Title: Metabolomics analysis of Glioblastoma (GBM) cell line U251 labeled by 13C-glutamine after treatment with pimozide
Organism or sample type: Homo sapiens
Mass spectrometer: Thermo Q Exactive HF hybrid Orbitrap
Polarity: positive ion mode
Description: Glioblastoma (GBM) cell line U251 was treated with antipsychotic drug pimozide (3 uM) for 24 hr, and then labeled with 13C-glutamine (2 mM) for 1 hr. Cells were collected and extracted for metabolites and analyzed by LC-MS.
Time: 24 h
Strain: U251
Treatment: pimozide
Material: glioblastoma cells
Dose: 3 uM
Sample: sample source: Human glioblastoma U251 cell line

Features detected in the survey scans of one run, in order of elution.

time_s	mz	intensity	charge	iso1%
99	389.177	3.7e5	-	-
99	290.080	3.5e5	-	-
100	306.092	1.1e6	-	-
100	328.074	5.9e5	-	-
100	368.027	5.8e5	-	-
100	266.115	4.5e5	-	-
100	94.065	4.3e5	-	-
100	151.096	3.3e5	-	-
100	147.076	2.5e5	-	-
100	523.997	1.3e6	-	-
100	374.036	1.3e6	1	16
100	80.948	1.1e6	-	-
100	246.096	8.7e5	-	-
100	224.114	8.2e5	-	-
100	379.052	7.4e5	-	-
100	175.119	6.8e5	-	-
100	74.060	6.2e5	-	-
100	114.066	5.2e5	-	-
100	373.045	4.5e5	-	-
100	64.016	4.2e5	-	-
100	86.060	4.2e5	-	-
100	117.074	3.8e5	-	-
100	280.091	3.7e5	-	-
100	135.101	3.3e5	-	-
100	151.070	3.3e5	-	-
100	105.110	3.3e5	-	-
100	122.071	3.2e5	-	-
100	466.012	2.3e5	-	-
100	390.009	2.2e5	-	-
100	431.994	2.2e5	-	-
100	262.070	2.1e5	-	-
100	151.090	1.7e5	-	-
100	123.080	7.8e5	-	-
100	428.036	5.3e5	-	-
100	113.963	3.9e5	-	-
100	84.044	3.8e5	-	-
100	122.081	3.5e5	-	-
100	210.170	3.4e5	-	-
100	188.175	2.5e5	-	-
100	450.019	2.3e5	-	-
100	147.112	2.0e5	-	-
100	508.002	1.3e6	1	17
100	203.223	7.1e5	-	-
100	529.984	5.6e5	-	-
100	174.075	5.4e5	-	-
100	106.050	3.1e5	-	-
100	133.074	2.9e5	-	-
100	88.075	2.7e5	-	-
100	76.039	2.3e5	-	-
100	83.060	2.1e5	-	-
100	212.043	8.9e5	-	-
100	126.066	7.1e5	-	-
100	545.979	5.5e5	-	-
100	171.149	4.3e5	-	-
100	259.113	4.1e5	1	14
100	82.537	3.5e5	-	-
100	213.146	3.2e5	-	-
100	126.022	2.9e5	-	-
100	525.000	2.2e5	-	-
100	206.103	1.7e5	-	-
100	133.080	1.1e6	1	14
100	193.008	3.4e5	-	-
100	157.141	2.0e5	-	-
100	173.078	5.7e5	1	6
100	137.071	3.0e5	-	-
101	333.972	2.0e5	-	-
101	290.009	1.1e6	1	8
101	311.991	5.3e5	-	-
101	197.041	1.9e5	-	-
101	142.948	7.5e5	-	-
101	82.945	6.8e5	-	-
101	164.930	4.1e5	-	-
101	99.055	2.0e5	-	-
101	567.961	1.9e5	-	-
101	162.050	1.9e5	-	-
101	551.967	1.8e5	-	-
101	138.906	1.7e5	-	-
102	111.117	4.3e5	-	-
102	304.132	2.2e5	1	14
102	96.921	3.2e5	-	-
102	341.002	1.7e5	-	-
102	90.976	1.2e6	-	-
102	196.057	2.7e5	-	-
102	357.234	1.7e5	-	-
102	421.258	1.7e5	-	-
103	79.021	5.4e5	-	-
103	69.045	4.2e5	-	-
103	185.164	2.0e5	-	-
103	79.054	3.2e5	-	-
103	114.437	2.4e5	-	-
103	60.056	2.8e5	-	-
103	216.922	2.4e5	-	-
103	249.157	2.4e5	-	-
104	115.088	1.4e6	-	-
104	96.080	1.3e6	-	-
104	399.245	2.5e5	-	-
104	525.000	2.1e5	-	-
104	377.231	2.2e5	-	-
104	97.065	5.3e5	-	-
104	242.014	4.6e5	-	-
104	239.004	3.2e5	-	-
104	118.065	3.1e5	-	-
104	391.283	4.0e5	-	-
104	262.993	3.6e5	-	-
104	116.098	4.9e5	-	-
104	258.979	4.5e5	-	-
104	74.096	3.9e5	-	-
104	114.437	3.7e5	-	-
104	113.746	3.7e5	-	-
104	158.964	2.2e5	-	-
105	241.011	1.4e6	-	-
105	215.016	1.3e6	-	-
105	219.029	9.4e5	-	-
105	256.154	2.7e5	-	-
105	101.059	1.7e5	-	-
105	229.118	1.8e5	-	-
105	200.048	3.3e5	-	-
105	218.026	2.5e5	-	-
105	220.032	3.7e5	-	-
105	240.008	3.4e5	-	-
105	194.104	3.3e5	-	-
105	252.971	2.1e5	-	-
105	217.022	1.7e5	-	-
106	90.976	1.1e6	-	-
106	208.063	2.1e5	-	-
107	144.048	2.6e5	-	-
108	476.306	2.1e5	1	18
109	216.195	2.4e5	-	-
109	61.028	1.0e6	-	-
109	84.081	6.1e5	-	-
109	432.238	2.7e5	-	-
109	324.058	2.0e5	-	-
110	135.003	6.5e5	-	-
110	432.278	3.0e5	-	-
111	84.081	5.0e5	1	5
111	388.253	3.4e5	1	21
111	131.118	3.1e5	-	-
112	60.081	4.0e5	-	-
112	88.058	3.8e5	-	-
113	82.945	4.4e5	-	-
114	157.083	5.5e5	-	-
114	84.081	4.7e5	-	-
114	344.226	4.4e5	-	-
114	88.039	2.2e5	-	-
116	79.021	2.7e5	-	-
116	300.201	5.4e5	-	-
117	313.064	2.2e5	-	-
117	134.045	2.2e5	-	-
117	88.058	3.7e5	-	-
118	146.060	2.1e5	-	-
118	79.021	2.9e5	-	-
119	291.082	4.3e5	-	-
120	129.052	1.3e6	-	-
121	239.148	9.8e5	-	-
121	256.175	5.2e5	1	12
121	124.097	2.1e5	-	-
122	115.086	7.5e5	-	-
122	228.098	1.8e5	-	-
122	60.056	1.7e5	-	-
122	79.021	3.2e5	-	-
122	132.065	2.2e5	-	-
123	188.074	4.3e5	-	-
123	243.206	2.1e5	-	-
123	69.045	4.4e5	-	-
123	310.140	5.1e5	-	-
123	129.739	1.9e5	-	-
124	132.165	1.0e6	-	-
124	295.286	5.0e5	-	-
124	141.065	2.6e5	-	-
124	61.040	1.8e5	-	-
125	217.104	7.0e5	-	-
125	212.149	3.4e5	-	-
125	283.122	2.4e5	-	-
125	441.296	1.9e5	-	-
127	243.158	2.0e5	-	-
127	209.115	2.1e5	-	-
127	88.058	3.7e5	-	-
127	279.158	1.8e5	-	-
128	272.185	3.7e5	-	-
128	255.158	3.0e5	-	-
128	88.058	3.3e5	-	-
128	255.097	2.2e5	-	-
128	81.017	1.8e5	-	-
129	144.066	3.0e5	-	-
129	229.143	3.0e5	-	-
129	302.083	1.9e5	-	-
129	265.140	1.8e5	-	-
129	167.092	7.4e5	-	-
129	166.049	1.9e5	-	-
129	211.068	1.8e5	-	-
130	195.099	1.1e6	1	10
130	109.101	6.0e5	1	12
130	155.106	3.8e5	-	-
130	173.117	3.1e5	-	-
130	185.128	2.4e5	-	-
131	402.357	4.2e5	1	24
131	210.089	1.9e5	-	-
131	215.127	4.5e5	1	12
131	211.132	3.4e5	1	9
131	277.140	2.0e5	-	-
131	251.125	5.6e5	1	13
131	246.169	2.4e5	-	-
131	181.083	4.5e5	-	-
131	107.049	3.0e5	-	-
132	387.192	4.3e5	1	23
132	197.117	3.8e5	-	-
132	235.094	3.4e5	-	-
132	253.083	2.5e5	-	-
132	404.219	2.4e5	-	-
132	241.068	5.6e5	1	10
132	237.109	7.7e5	1	13
132	179.106	1.9e5	-	-
132	201.112	4.8e5	1	11
132	218.138	3.9e5	-	-
132	239.088	3.2e5	-	-
132	137.096	2.3e5	-	-
132	293.135	1.8e5	-	-
132	261.052	1.7e5	-	-
132	245.078	6.7e5	1	14
132	183.101	6.6e5	1	10
132	142.122	3.6e5	-	-
132	239.068	3.6e5	-	-
132	95.085	3.4e5	-	-
132	279.120	3.1e5	-	-
132	227.175	2.9e5	-	-
132	232.154	2.3e5	-	-
132	168.123	1.1e6	1	5
132	274.164	2.4e5	-	-
132	239.127	2.1e5	-	-
132	189.052	2.6e5	-	-
132	165.091	2.5e5	-	-
132	359.167	1.9e5	-	-
132	116.143	1.9e5	-	-
133	187.096	4.1e5	1	16
133	225.052	4.0e5	1	7
133	169.086	1.0e6	1	10
133	181.026	8.3e5	-	-
133	198.052	3.8e5	-	-
133	141.091	3.3e5	-	-
133	403.193	2.9e5	1	20
133	310.177	2.3e5	1	32
133	276.143	2.0e5	-	-
133	260.149	1.9e5	-	-
133	294.203	9.4e5	1	19
133	254.211	8.5e5	1	16
133	91.054	2.3e5	-	-
133	240.195	3.1e5	-	-
133	195.062	2.8e5	-	-
134	258.206	6.0e5	1	17
134	190.107	2.9e5	-	-
134	128.107	1.7e5	-	-
134	345.151	3.8e5	1	19
134	280.188	2.9e5	1	15
134	361.125	2.5e5	1	12
134	104.053	5.1e5	-	-
134	79.021	9.1e5	-	-
135	69.045	4.0e5	-	-
136	361.268	1.9e5	-	-
136	393.241	1.3e6	1	22
136	180.174	8.6e5	1	11
136	487.276	3.5e5	1	29
136	359.253	2.9e5	1	23
136	227.163	2.3e5	-	-
136	198.185	1.2e6	1	14
136	275.232	1.1e6	1	18
136	208.169	4.2e5	-	-
136	302.243	3.4e5	-	-
136	163.148	3.1e5	1	9
136	181.158	2.8e5	-	-
136	245.175	2.2e5	-	-
136	303.237	2.0e5	-	-
136	125.071	3.3e5	-	-
136	487.373	2.9e5	-	-
136	158.117	2.8e5	-	-
136	124.087	1.8e5	-	-
136	69.045	4.4e5	-	-
136	379.244	2.7e5	-	-
137	60.081	2.7e5	-	-
137	195.062	2.2e5	-	-
138	197.000	2.6e5	-	-
139	243.087	3.3e5	-	-
139	74.096	3.1e5	-	-
140	69.045	4.2e5	-	-
140	256.086	4.5e5	-	-
140	160.075	4.2e5	-	-
140	266.074	3.3e5	-	-
141	173.985	2.0e5	-	-
141	186.034	1.9e5	-	-
141	155.974	6.5e5	-	-
141	84.081	4.4e5	-	-
142	205.126	1.3e6	-	-
142	206.129	6.1e5	-	-
144	79.021	2.4e5	-	-
144	124.096	4.4e5	-	-
144	107.070	3.0e5	-	-
144	379.224	1.7e5	-	-
144	268.130	1.2e6	1	19
144	184.169	3.0e5	1	10
144	166.159	2.5e5	-	-
144	261.216	2.1e5	-	-
145	69.045	4.3e5	-	-
146	60.081	2.6e5	-	-
146	152.143	3.3e5	-	-
146	247.201	2.1e5	1	10
146	254.115	1.1e6	1	16
146	170.153	4.8e5	1	11
147	357.070	4.4e5	-	-
147	244.154	2.2e5	-	-
148	217.107	4.2e5	1	11
148	273.073	2.5e5	-	-
148	235.117	2.1e5	-	-
148	84.081	5.0e5	-	-
148	252.144	1.9e5	-	-
149	315.102	9.0e5	-	-
149	620.189	2.1e5	-	-
149	179.048	2.3e5	-	-
149	311.101	9.1e5	-	-
149	312.104	7.3e5	-	-
149	352.053	5.9e5	-	-
149	374.036	1.9e5	-	-
149	346.046	6.0e5	-	-
149	351.062	4.7e5	-	-
149	258.278	2.9e5	1	20
149	72.081	2.5e5	-	-
151	234.160	1.0e6	1	11
151	171.084	1.2e6	-	-
151	88.058	2.9e5	-	-
151	158.154	3.3e5	-	-
152	152.070	9.6e5	-	-
152	69.045	4.5e5	-	-
152	138.066	3.2e5	-	-
152	224.127	4.9e5	-	-
152	184.133	4.0e5	-	-
152	202.143	2.7e5	-	-
152	108.081	2.5e5	-	-
153	157.080	2.9e5	-	-
156	182.985	2.7e5	-	-
156	258.169	2.7e5	-	-
156	84.081	3.4e5	1	5
157	74.060	3.8e5	-	-
157	84.081	3.7e5	-	-
157	80.948	2.0e5	-	-
158	141.958	3.4e5	-	-
158	113.963	2.1e5	-	-
158	280.151	2.0e5	-	-
158	168.065	8.9e5	-	-
159	121.039	2.3e5	-	-
159	139.050	3.4e5	-	-
159	361.182	2.0e5	-	-
160	74.096	3.1e5	-	-
160	230.247	2.9e5	-	-
162	84.081	3.7e5	1	7
163	241.079	4.5e5	-	-
163	344.090	1.3e6	1	16
163	219.097	3.4e5	-	-
165	74.060	3.7e5	-	-
166	74.060	3.5e5	-	-
167	74.060	3.5e5	-	-
169	462.234	3.2e5	1	32
169	74.060	3.6e5	-	-
170	213.073	2.6e5	-	-
170	190.071	7.8e5	-	-
170	228.026	2.1e5	-	-
171	130.050	5.5e5	-	-
171	84.081	3.4e5	1	8
171	212.053	1.1e6	1	8
171	97.039	4.1e5	1	5
172	84.081	3.4e5	-	-
172	60.081	2.0e5	-	-
172	80.948	1.7e5	-	-
173	266.172	2.1e5	1	19
173	262.128	4.6e5	-	-
173	244.190	3.7e5	-	-
173	74.060	3.3e5	-	-
174	160.108	2.0e5	-	-
175	226.180	2.9e5	-	-
175	74.060	3.4e5	-	-
178	88.058	2.0e5	-	-
178	242.641	4.1e5	1	6
179	291.082	1.8e5	-	-
180	274.273	2.0e5	-	-
181	170.117	3.7e5	1	10
181	88.058	1.8e5	-	-
181	210.110	3.3e5	-	-
182	188.128	2.6e5	1	12
183	74.060	3.3e5	-	-
185	584.088	1.8e5	-	-
191	218.138	2.3e5	-	-
193	202.180	5.6e5	-	-
199	198.148	1.7e5	-	-
206	608.088	7.3e5	-	-
206	229.202	5.3e5	-	-
206	176.065	2.4e5	-	-
206	630.068	2.2e5	-	-
206	61.028	6.6e5	-	-
207	550.410	2.4e5	1	35
207	69.070	7.3e5	-	-
207	147.112	1.7e5	-	-
207	204.063	5.4e5	-	-
207	226.045	3.4e5	-	-
